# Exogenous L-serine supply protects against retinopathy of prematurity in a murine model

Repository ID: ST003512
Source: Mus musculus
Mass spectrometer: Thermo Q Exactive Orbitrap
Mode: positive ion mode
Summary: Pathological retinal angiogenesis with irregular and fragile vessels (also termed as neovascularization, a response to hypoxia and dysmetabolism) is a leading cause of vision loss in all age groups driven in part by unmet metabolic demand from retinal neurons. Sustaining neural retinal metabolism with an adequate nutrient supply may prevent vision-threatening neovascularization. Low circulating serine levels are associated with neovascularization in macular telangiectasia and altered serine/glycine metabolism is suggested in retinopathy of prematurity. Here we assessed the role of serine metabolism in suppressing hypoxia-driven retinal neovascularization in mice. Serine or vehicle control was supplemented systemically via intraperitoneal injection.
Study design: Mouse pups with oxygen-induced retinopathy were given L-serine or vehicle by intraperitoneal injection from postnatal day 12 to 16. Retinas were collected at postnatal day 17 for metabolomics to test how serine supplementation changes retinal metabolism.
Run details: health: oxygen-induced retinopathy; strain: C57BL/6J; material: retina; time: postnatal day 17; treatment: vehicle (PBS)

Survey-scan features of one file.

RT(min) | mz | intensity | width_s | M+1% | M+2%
9.75 | 126.0218 | 1.0e5 | 12 | - | -
9.75 | 147.9832 | 8.1e4 | 71 | - | -
9.75 | 72.0699 | 5.9e4 | 6 | - | -
9.75 | 338.3405 | 4.4e4 | 67 | - | -
9.75 | 279.1176 | 3.9e4 | 8 | - | -
9.75 | 78.3653 | 3.7e4 | 13 | - | -
9.75 | 219.0467 | 3.2e4 | 14 | - | -
9.75 | 135.0802 | 3.0e4 | 26 | - | -
9.77 | 94.0655 | 2.8e5 | 11 | - | -
9.77 | 139.0517 | 1.2e5 | 11 | - | -
9.77 | 133.0758 | 5.9e4 | 11 | - | -
9.77 | 224.1120 | 5.8e4 | 11 | - | -
9.77 | 252.1082 | 3.0e4 | 20 | - | -
9.77 | 88.4683 | 2.8e4 | 14 | - | -
9.77 | 288.2020 | 2.7e4 | 18 | - | -
9.77 | 235.0599 | 2.5e4 | 17 | - | -
9.77 | 462.2013 | 2.5e4 | 6 | - | -
9.79 | 333.0852 | 2.4e5 | 10 | 12 | -
9.79 | 72.0925 | 1.6e5 | 5 | - | -
9.79 | 219.0966 | 1.2e5 | 14 | - | -
9.79 | 355.0670 | 7.1e4 | 10 | - | -
9.79 | 156.0760 | 6.6e4 | 23 | - | -
9.79 | 283.1156 | 4.9e4 | 10 | - | -
9.79 | 201.9363 | 4.8e4 | 16 | - | -
9.79 | 83.0608 | 4.7e4 | 23 | - | -
9.79 | 110.0602 | 4.4e4 | 10 | - | -
9.79 | 77.1040 | 3.7e4 | 14 | - | -
9.79 | 157.0604 | 3.2e4 | 11 | - | -
9.79 | 125.9842 | 3.1e4 | 13 | - | -
9.79 | 166.0969 | 2.4e4 | 31 | - | -
9.82 | 118.0635 | 2.8e5 | 8 | - | -
9.82 | 185.9624 | 1.5e5 | 15 | - | -
9.82 | 143.9945 | 8.1e4 | 10 | - | -
9.82 | 76.0884 | 8.1e4 | 11 | - | -
9.82 | 96.0811 | 4.8e4 | 21 | - | -
9.82 | 163.9805 | 4.1e4 | 11 | - | -
9.82 | 134.0093 | 2.7e4 | 20 | - | -
9.82 | 88.4672 | 2.7e4 | 21 | - | -
9.82 | 171.1374 | 2.6e4 | 60 | - | -
9.82 | 371.0408 | 2.5e4 | 13 | - | -
9.84 | 123.0966 | 1.3e5 | 11 | - | -
9.84 | 80.0499 | 5.6e4 | 17 | - | -
9.84 | 84.7416 | 3.8e4 | 9 | - | -
9.84 | 196.0629 | 3.8e4 | 13 | - | -
9.84 | 144.9500 | 3.5e4 | 21 | - | -
9.84 | 168.0651 | 2.7e4 | 14 | - | -
9.84 | 195.1222 | 2.5e4 | 26 | - | -
9.86 | 118.1089 | 2.0e5 | 10 | - | -
9.86 | 204.1738 | 1.4e5 | 10 | - | -
9.86 | 110.0714 | 5.5e4 | 17 | - | -
9.86 | 73.0783 | 4.8e4 | 10 | - | -
9.86 | 78.3663 | 2.9e4 | 7 | - | -
9.86 | 119.0252 | 2.7e4 | 7 | - | -
9.89 | 72.0922 | 1.4e5 | 8 | - | -
9.89 | 291.1540 | 3.5e4 | 7 | - | -
9.89 | 225.1260 | 3.5e4 | 20 | - | -
9.89 | 185.0526 | 3.3e4 | 10 | - | -
9.89 | 163.0707 | 2.8e4 | 14 | - | -
9.91 | 204.1327 | 2.4e5 | 12 | - | -
9.91 | 259.0915 | 2.3e5 | 7 | - | -
9.91 | 204.0625 | 1.6e5 | 11 | 10 | -
9.91 | 144.0959 | 1.2e5 | 11 | - | -
9.91 | 322.1056 | 1.2e5 | 9 | - | -
9.91 | 137.0595 | 1.1e5 | 11 | - | -
9.91 | 103.0545 | 9.8e4 | 14 | - | -
9.91 | 160.1075 | 9.7e4 | 11 | - | -
9.91 | 109.0649 | 6.9e4 | 14 | - | -
9.91 | 183.0778 | 6.4e4 | 11 | - | -
9.91 | 260.0575 | 5.8e4 | 12 | - | -
9.91 | 332.0745 | 5.6e4 | 16 | - | -
9.91 | 220.0361 | 4.8e4 | 10 | - | -
9.91 | 107.0493 | 4.7e4 | 12 | - | -
9.91 | 129.0641 | 3.9e4 | 14 | - | -
9.91 | 155.0700 | 3.7e4 | 21 | - | -
9.91 | 284.1341 | 3.3e4 | 10 | - | -
9.91 | 277.0885 | 2.6e4 | 21 | - | -
9.93 | 121.0647 | 2.7e5 | 12 | 9 | 15
9.93 | 101.0695 | 1.5e5 | 13 | - | -
9.93 | 173.0808 | 9.2e4 | 10 | - | -
9.93 | 129.0915 | 5.5e4 | 11 | - | -
9.93 | 212.0633 | 5.1e4 | 12 | - | -
9.93 | 214.0895 | 3.9e4 | 11 | - | -
9.93 | 78.3656 | 2.9e4 | 12 | - | -
9.95 | 213.0974 | 8.4e4 | 11 | - | -
9.95 | 226.0440 | 6.3e4 | 10 | - | -
9.95 | 134.0598 | 3.6e4 | 12 | - | -
9.95 | 247.1078 | 3.0e4 | 12 | - | -
9.95 | 137.0725 | 2.7e4 | 13 | - | -
9.98 | 139.0499 | 1.1e5 | 7 | - | -
9.98 | 243.1079 | 8.7e4 | 11 | - | -
9.98 | 344.0889 | 8.0e4 | 10 | - | -
9.98 | 181.0327 | 7.4e4 | 11 | - | -
9.98 | 175.0573 | 4.7e4 | 10 | - | -
9.98 | 136.1048 | 4.2e4 | 16 | - | -
9.98 | 145.9788 | 2.8e4 | 23 | - | -
10.00 | 271.0914 | 1.0e5 | 10 | 11 | -
10.00 | 174.1119 | 7.9e4 | 12 | - | -
10.00 | 182.0369 | 7.8e4 | 18 | - | -
10.00 | 234.0963 | 6.7e4 | 8 | - | -
10.00 | 136.0473 | 4.0e4 | 12 | - | -
10.00 | 160.0962 | 3.1e4 | 15 | - | -
10.00 | 206.1014 | 2.7e4 | 11 | - | -
10.00 | 165.0166 | 2.4e4 | 12 | - | -
10.02 | 182.1261 | 8.7e4 | 15 | - | -
10.02 | 138.0847 | 5.1e4 | 13 | - | -
10.05 | 229.1174 | 2.8e5 | 12 | 10 | -
10.05 | 220.0807 | 1.3e5 | 8 | - | -
10.05 | 242.0059 | 8.8e4 | 8 | - | -
10.05 | 242.0624 | 5.9e4 | 7 | - | -
10.05 | 204.0974 | 4.9e4 | 8 | - | -
10.05 | 105.9534 | 4.9e4 | 7 | - | -
10.05 | 93.0577 | 4.2e4 | 11 | - | -
10.05 | 275.1340 | 3.9e4 | 11 | - | -
10.05 | 207.0604 | 3.4e4 | 8 | - | -
10.05 | 184.0598 | 2.4e4 | 7 | - | -
10.07 | 244.1283 | 2.2e5 | 11 | 11 | -
10.07 | 130.0588 | 2.1e5 | 7 | - | -
10.07 | 203.1019 | 2.0e5 | 10 | - | -
10.07 | 130.1121 | 1.4e5 | 9 | 13 | -
10.07 | 235.9980 | 6.6e4 | 7 | - | -
10.07 | 236.1482 | 6.6e4 | 12 | - | -
10.07 | 379.1154 | 5.6e4 | 7 | - | -
10.07 | 257.9798 | 5.2e4 | 7 | - | -
10.07 | 208.0629 | 3.5e4 | 8 | - | -
10.07 | 132.9645 | 3.4e4 | 48 | - | -
10.07 | 146.1535 | 3.0e4 | 22 | - | -
10.07 | 192.8873 | 2.7e4 | 9 | - | -
10.09 | 332.0941 | 1.9e5 | 9 | 13 | -
10.09 | 177.0387 | 1.7e5 | 8 | - | -
10.09 | 95.0131 | 1.5e5 | 8 | - | -
10.09 | 310.1120 | 1.2e5 | 9 | 16 | -
10.09 | 103.9554 | 1.2e5 | 23 | - | -
10.09 | 192.0495 | 7.8e4 | 8 | - | -
10.09 | 199.0206 | 7.8e4 | 9 | - | -
10.09 | 131.0831 | 7.2e4 | 14 | - | -
10.09 | 147.0760 | 5.4e4 | 17 | - | -
10.09 | 319.0445 | 4.9e4 | 8 | - | -
10.09 | 261.0416 | 4.7e4 | 7 | - | -
10.09 | 141.0179 | 4.6e4 | 9 | - | -
10.09 | 276.9975 | 4.4e4 | 5 | - | -
10.09 | 129.0182 | 3.3e4 | 9 | - | -
10.09 | 279.0520 | 3.3e4 | 8 | - | -
10.09 | 82.0657 | 3.3e4 | 15 | - | -
10.09 | 227.1130 | 2.6e4 | 20 | - | -
10.11 | 274.0910 | 2.8e5 | 9 | 12 | -
10.11 | 144.0651 | 1.5e5 | 8 | - | -
10.11 | 176.0911 | 1.3e5 | 8 | - | -
10.11 | 304.1128 | 8.4e4 | 8 | - | -
10.11 | 326.0947 | 7.8e4 | 7 | - | -
10.11 | 292.1016 | 6.8e4 | 10 | - | -
10.11 | 287.0354 | 5.2e4 | 8 | - | -
10.11 | 342.0691 | 4.9e4 | 7 | - | -
10.11 | 112.0758 | 4.8e4 | 12 | - | -
10.11 | 98.0604 | 2.9e4 | 10 | - | -
10.11 | 433.1921 | 2.8e4 | 6 | - | -
10.14 | 314.0835 | 2.3e5 | 8 | 14 | -
10.14 | 330.0575 | 9.2e4 | 9 | - | -
10.14 | 89.0350 | 7.1e4 | 15 | - | -
10.14 | 218.1128 | 4.6e4 | 14 | - | -
10.14 | 221.0024 | 4.2e4 | 12 | - | -
10.14 | 316.0324 | 2.4e4 | 13 | - | -
10.16 | 104.0897 | 1.7e5 | 8 | - | -
10.16 | 130.0597 | 1.4e5 | 13 | 9 | -
10.16 | 218.1379 | 7.9e4 | 16 | 13 | -
10.18 | 84.0671 | 7.2e4 | 14 | - | -
10.18 | 178.1068 | 3.4e4 | 11 | - | -
10.20 | 284.0788 | 1.3e5 | 16 | - | -
10.20 | 156.0762 | 8.2e4 | 12 | - | -
10.20 | 97.0284 | 2.7e4 | 9 | - | -
10.20 | 298.1136 | 2.4e4 | 12 | - | -
10.22 | 468.0935 | 2.2e5 | 8 | 13 | -
10.22 | 349.0666 | 2.1e5 | 8 | - | -
10.22 | 695.1313 | 1.4e5 | 8 | 21 | -
10.22 | 450.0832 | 9.1e4 | 9 | 15 | -
10.22 | 371.1119 | 7.1e4 | 14 | 15 | -
10.22 | 137.0648 | 7.0e4 | 23 | - | -
10.22 | 386.0253 | 6.9e4 | 23 | - | -
10.22 | 121.0318 | 5.1e4 | 12 | - | -
10.22 | 448.0288 | 4.1e4 | 27 | - | -
10.22 | 250.9869 | 3.6e4 | 46 | - | -
10.22 | 717.1132 | 3.5e4 | 23 | - | -
10.22 | 235.0917 | 2.6e4 | 16 | - | -
10.22 | 253.1287 | 2.4e4 | 11 | - | -
10.25 | 104.0515 | 2.7e5 | 11 | 5 | -
10.25 | 105.0678 | 8.4e4 | 11 | - | -
10.25 | 348.1898 | 6.0e4 | 10 | - | -
10.25 | 90.0917 | 5.1e4 | 76 | - | -
10.25 | 755.0979 | 3.6e4 | 8 | - | -
10.25 | 233.0761 | 2.9e4 | 7 | - | -
10.25 | 255.0579 | 2.7e4 | 10 | - | -
10.27 | 104.0904 | 1.9e5 | 7 | 5 | -
10.27 | 226.0372 | 3.9e4 | 7 | - | -
10.27 | 371.0543 | 3.4e4 | 24 | - | -
10.29 | 311.1227 | 2.1e5 | 8 | 16 | -
10.29 | 180.0683 | 2.1e5 | 11 | 7 | -
10.29 | 230.1128 | 9.7e4 | 15 | 10 | -
10.29 | 203.0478 | 7.9e4 | 8 | - | -
10.29 | 287.0090 | 5.9e4 | 5 | - | -
10.29 | 262.1025 | 5.4e4 | 10 | - | -
10.29 | 187.1072 | 4.1e4 | 14 | - | -
10.29 | 392.0327 | 3.2e4 | 23 | - | -
10.29 | 285.0685 | 2.5e4 | 7 | - | -
10.29 | 270.1187 | 2.4e4 | 26 | - | -
10.31 | 172.0599 | 1.8e5 | 7 | - | -
10.31 | 202.0703 | 1.2e5 | 8 | - | -
10.31 | 271.0352 | 7.5e4 | 7 | - | -
10.34 | 102.0553 | 1.2e5 | 34 | - | -
10.34 | 228.0261 | 8.4e4 | 7 | - | -
10.34 | 235.1281 | 4.2e4 | 8 | - | -
10.36 | 150.0337 | 2.0e5 | 9 | - | -
10.36 | 214.0137 | 1.9e5 | 9 | - | -
10.36 | 203.0519 | 1.6e5 | 11 | - | -
10.36 | 265.0844 | 8.8e4 | 8 | - | -
10.36 | 229.0495 | 5.7e4 | 18 | - | -
10.36 | 126.0549 | 4.2e4 | 13 | - | -
10.36 | 144.9502 | 4.1e4 | 45 | - | -
10.36 | 218.0208 | 3.4e4 | 7 | - | -
10.36 | 95.0607 | 3.0e4 | 64 | - | -
10.36 | 174.0327 | 2.9e4 | 28 | - | -
10.36 | 149.0304 | 2.5e4 | 11 | - | -
10.38 | 100.0219 | 2.6e5 | 11 | - | -
10.38 | 290.1336 | 2.6e5 | 8 | 12 | -
10.38 | 204.0861 | 1.6e5 | 13 | 8 | -
10.38 | 121.9661 | 1.3e5 | 71 | - | -
10.38 | 224.0940 | 1.3e5 | 66 | - | -
10.38 | 186.0755 | 5.9e4 | 13 | - | -
10.38 | 275.1591 | 4.9e4 | 11 | - | -
10.38 | 208.0631 | 4.2e4 | 8 | - | -
10.38 | 103.0256 | 3.6e4 | 7 | - | -
10.38 | 178.0704 | 3.4e4 | 28 | - | -
10.38 | 276.1181 | 2.8e4 | 20 | - | -
10.38 | 274.1024 | 2.6e4 | 7 | - | -
10.40 | 213.1226 | 9.3e4 | 19 | 13 | -
10.40 | 348.1854 | 8.6e4 | 10 | - | -
10.40 | 86.0605 | 8.6e4 | 28 | - | -
10.40 | 123.9643 | 5.7e4 | 53 | - | -
10.40 | 119.0352 | 4.2e4 | 22 | - | -
10.40 | 122.0963 | 2.4e4 | 34 | - | -
10.43 | 156.0763 | 1.2e5 | 22 | - | -
10.43 | 219.1332 | 1.1e5 | 11 | 11 | -
10.43 | 347.9541 | 7.8e4 | 7 | - | -
10.43 | 220.0808 | 4.5e4 | 9 | - | -
10.43 | 515.1305 | 2.9e4 | 18 | - | -
10.43 | 409.9907 | 2.9e4 | 11 | - | -
10.43 | 294.1185 | 2.8e4 | 9 | - | -
10.45 | 219.0467 | 5.4e4 | 14 | - | -
10.49 | 146.0808 | 9.5e4 | 15 | - | -
10.49 | 147.0470 | 8.1e4 | 11 | - | -
10.49 | 88.0220 | 5.5e4 | 18 | - | -
10.49 | 164.0734 | 4.8e4 | 12 | - | -
10.49 | 128.0705 | 4.6e4 | 19 | - | -
10.49 | 233.1488 | 3.3e4 | 12 | - | -
10.49 | 132.0945 | 3.2e4 | 46 | - | -
10.51 | 212.0521 | 2.7e5 | 7 | - | -
10.51 | 140.0373 | 8.5e4 | 10 | - | -
10.51 | 221.1124 | 4.6e4 | 18 | - | -
10.51 | 198.0862 | 3.7e4 | 6 | - | -
10.51 | 504.0233 | 2.7e4 | 27 | - | -
10.51 | 188.1275 | 2.5e4 | 16 | - | -
10.54 | 74.0242 | 2.4e5 | 7 | - | -
10.54 | 70.0293 | 1.7e5 | 7 | - | -
10.54 | 176.0963 | 6.1e4 | 6 | - | -
10.54 | 134.0721 | 4.4e4 | 6 | - | -
10.54 | 158.0797 | 2.7e4 | 8 | - | -
10.57 | 98.0240 | 1.3e5 | 10 | - | -
10.57 | 373.0840 | 7.0e4 | 7 | - | -
10.57 | 126.0912 | 5.8e4 | 13 | - | -
10.57 | 254.0316 | 5.3e4 | 8 | - | -
10.57 | 172.0962 | 3.7e4 | 49 | - | -
10.57 | 111.0554 | 3.0e4 | 24 | - | -
10.57 | 312.1153 | 2.4e4 | 7 | - | -
10.59 | 144.0651 | 1.2e5 | 25 | - | -
10.59 | 148.0963 | 1.0e5 | 15 | - | -
10.59 | 276.0136 | 7.9e4 | 7 | - | -
10.59 | 248.1119 | 7.7e4 | 9 | - | -
10.59 | 220.0184 | 7.4e4 | 10 | - | -
10.59 | 252.0717 | 5.5e4 | 7 | - | -
10.59 | 165.0875 | 5.0e4 | 28 | - | -
10.59 | 235.9923 | 3.9e4 | 8 | - | -
10.59 | 281.0474 | 3.9e4 | 22 | - | -
10.59 | 389.0490 | 3.1e4 | 7 | - | -
10.59 | 277.0884 | 2.9e4 | 12 | - | -
10.59 | 255.0278 | 2.5e4 | 8 | - | -
10.61 | 288.0736 | 1.7e5 | 11 | 8 | -
10.61 | 270.0632 | 1.2e5 | 15 | - | -
10.61 | 310.0555 | 5.5e4 | 7 | - | -
10.61 | 126.0218 | 4.1e4 | 9 | - | -
10.61 | 298.0218 | 3.8e4 | 7 | - | -
10.61 | 203.1383 | 3.8e4 | 10 | - | -
10.61 | 316.0321 | 2.5e4 | 10 | - | -
10.63 | 133.0605 | 6.9e4 | 11 | - | -
10.68 | 262.1022 | 4.0e4 | 20 | - | -
10.68 | 652.0517 | 2.5e4 | 15 | - | -
10.70 | 147.0102 | 9.5e4 | 33 | - | -
10.70 | 630.0696 | 8.3e4 | 16 | 24 | -
10.70 | 233.1123 | 7.0e4 | 25 | - | -
10.70 | 184.0265 | 4.9e4 | 7 | - | -
10.70 | 189.9983 | 3.1e4 | 6 | - | -
10.70 | 625.1133 | 2.9e4 | 13 | - | -
10.72 | 166.0857 | 9.6e4 | 11 | - | -
10.72 | 96.0447 | 5.8e4 | 15 | - | -
10.72 | 405.0084 | 5.7e4 | 15 | - | -
10.72 | 116.0018 | 5.4e4 | 9 | - | -
10.72 | 115.7273 | 4.3e4 | 16 | - | -
10.72 | 88.4663 | 3.7e4 | 9 | - | -
10.72 | 422.0348 | 3.6e4 | 12 | - | -
10.72 | 187.1693 | 2.5e4 | 11 | - | -
10.74 | 70.0552 | 2.6e5 | 16 | - | -
10.74 | 122.0603 | 1.8e5 | 14 | - | -
10.74 | 122.1092 | 1.6e5 | 13 | - | -
10.74 | 221.0162 | 1.3e5 | 14 | - | -
10.74 | 116.0876 | 6.5e4 | 11 | - | -
10.74 | 403.1369 | 6.2e4 | 13 | - | -
10.74 | 116.0556 | 6.1e4 | 7 | - | -
10.74 | 84.7426 | 5.2e4 | 12 | - | -
10.74 | 116.1582 | 5.1e4 | 15 | - | -
10.74 | 115.9832 | 5.0e4 | 14 | - | -
10.74 | 116.0338 | 4.3e4 | 9 | - | -
10.74 | 74.0242 | 4.2e4 | 7 | - | -
10.74 | 157.2740 | 3.7e4 | 14 | - | -
10.74 | 100.6552 | 3.7e4 | 15 | - | -
10.74 | 353.8678 | 3.7e4 | 16 | - | -
10.74 | 205.0024 | 3.6e4 | 12 | - | -
10.74 | 69.8992 | 3.3e4 | 9 | - | -
10.74 | 78.3336 | 2.9e4 | 14 | - | -
10.77 | 186.0753 | 2.2e5 | 13 | - | -
10.77 | 74.0727 | 7.1e4 | 9 | - | -
10.77 | 84.7417 | 6.1e4 | 11 | - | -
10.77 | 88.4673 | 4.4e4 | 7 | - | -
10.77 | 78.3653 | 4.3e4 | 9 | - | -
10.77 | 279.6016 | 2.8e4 | 15 | - | -
10.77 | 85.7205 | 2.5e4 | 7 | - | -
10.77 | 582.0595 | 2.4e4 | 12 | - | -
10.77 | 78.3657 | 2.4e4 | 18 | - | -
10.77 | 89.0884 | 2.4e4 | 11 | - | -
10.79 | 98.0603 | 1.3e5 | 14 | - | -
10.79 | 68.0500 | 1.2e5 | 12 | - | -
10.79 | 115.7248 | 7.8e4 | 12 | - | -
10.79 | 116.4175 | 6.6e4 | 12 | - | -
10.79 | 194.0471 | 6.3e4 | 11 | - | -
10.79 | 126.0547 | 5.5e4 | 15 | - | -
10.79 | 116.4148 | 4.3e4 | 14 | - | -
10.79 | 168.0649 | 4.0e4 | 12 | - | -
10.79 | 221.9740 | 3.8e4 | 17 | - | -
10.79 | 134.0096 | 3.6e4 | 16 | - | -
10.79 | 115.5488 | 3.2e4 | 10 | - | -
10.79 | 279.5982 | 3.0e4 | 9 | - | -
10.79 | 67.1589 | 3.0e4 | 12 | - | -
10.79 | 629.1041 | 2.9e4 | 16 | - | -
10.79 | 462.1915 | 2.8e4 | 9 | - | -
10.81 | 122.1084 | 2.0e5 | 14 | - | -
10.81 | 723.1500 | 1.6e5 | 12 | 26 | -
10.81 | 283.1310 | 1.1e5 | 19 | - | -
10.81 | 80.0499 | 8.0e4 | 27 | - | -
10.81 | 124.0884 | 5.6e4 | 11 | - | -
10.81 | 78.3645 | 5.0e4 | 12 | - | -
10.81 | 192.1222 | 4.2e4 | 11 | - | -
10.81 | 88.4669 | 3.7e4 | 10 | - | -
10.81 | 134.0084 | 3.5e4 | 15 | - | -
10.81 | 75.0878 | 3.2e4 | 15 | - | -
10.81 | 353.8720 | 3.0e4 | 8 | - | -
10.81 | 100.6545 | 2.8e4 | 15 | - | -
10.81 | 78.3635 | 2.8e4 | 13 | - | -
10.81 | 684.3786 | 2.7e4 | 12 | - | -
10.81 | 226.4756 | 2.4e4 | 12 | - | -
10.81 | 83.7907 | 2.4e4 | 12 | - | -
10.84 | 121.0874 | 1.0e5 | 14 | - | -
10.84 | 231.1330 | 7.4e4 | 12 | - | -
10.84 | 309.1281 | 6.7e4 | 24 | - | -
10.84 | 79.0421 | 6.3e4 | 15 | - | -
10.84 | 426.9905 | 4.5e4 | 13 | - | -
10.84 | 905.9022 | 4.0e4 | 14 | - | -
10.84 | 437.0824 | 3.8e4 | 13 | - | -
10.84 | 115.5478 | 3.3e4 | 14 | - | -
10.84 | 462.1980 | 3.3e4 | 17 | - | -
10.84 | 170.0112 | 2.8e4 | 6 | - | -
10.84 | 83.0607 | 2.7e4 | 8 | - | -
10.84 | 415.1005 | 2.6e4 | 10 | - | -
10.84 | 152.0813 | 2.5e4 | 18 | - | -
10.86 | 282.0267 | 2.4e5 | 15 | 10 | -
10.86 | 134.0808 | 1.3e5 | 14 | - | -
10.86 | 276.1431 | 5.0e4 | 12 | - | -
10.86 | 125.0901 | 4.6e4 | 37 | - | -
10.86 | 78.3663 | 3.7e4 | 12 | - | -
10.86 | 327.0069 | 3.4e4 | 12 | - | -
10.86 | 100.6564 | 3.0e4 | 15 | - | -
10.86 | 187.1711 | 2.7e4 | 8 | - | -
10.88 | 262.1275 | 2.7e5 | 12 | 14 | -
10.88 | 300.0372 | 1.5e5 | 15 | - | -
10.88 | 322.0192 | 4.4e4 | 11 | - | -
10.88 | 254.0318 | 4.2e4 | 5 | - | -
10.88 | 176.0910 | 4.0e4 | 19 | - | -
10.88 | 145.0134 | 3.4e4 | 27 | - | -
10.88 | 299.0532 | 3.4e4 | 15 | - | -
10.88 | 160.0421 | 2.9e4 | 7 | - | -
10.88 | 157.2760 | 2.7e4 | 15 | - | -
10.88 | 84.7420 | 2.7e4 | 12 | - | -
10.88 | 177.0873 | 2.6e4 | 26 | - | -
10.88 | 337.9931 | 2.5e4 | 9 | - | -
10.91 | 340.0297 | 4.6e4 | 9 | - | -
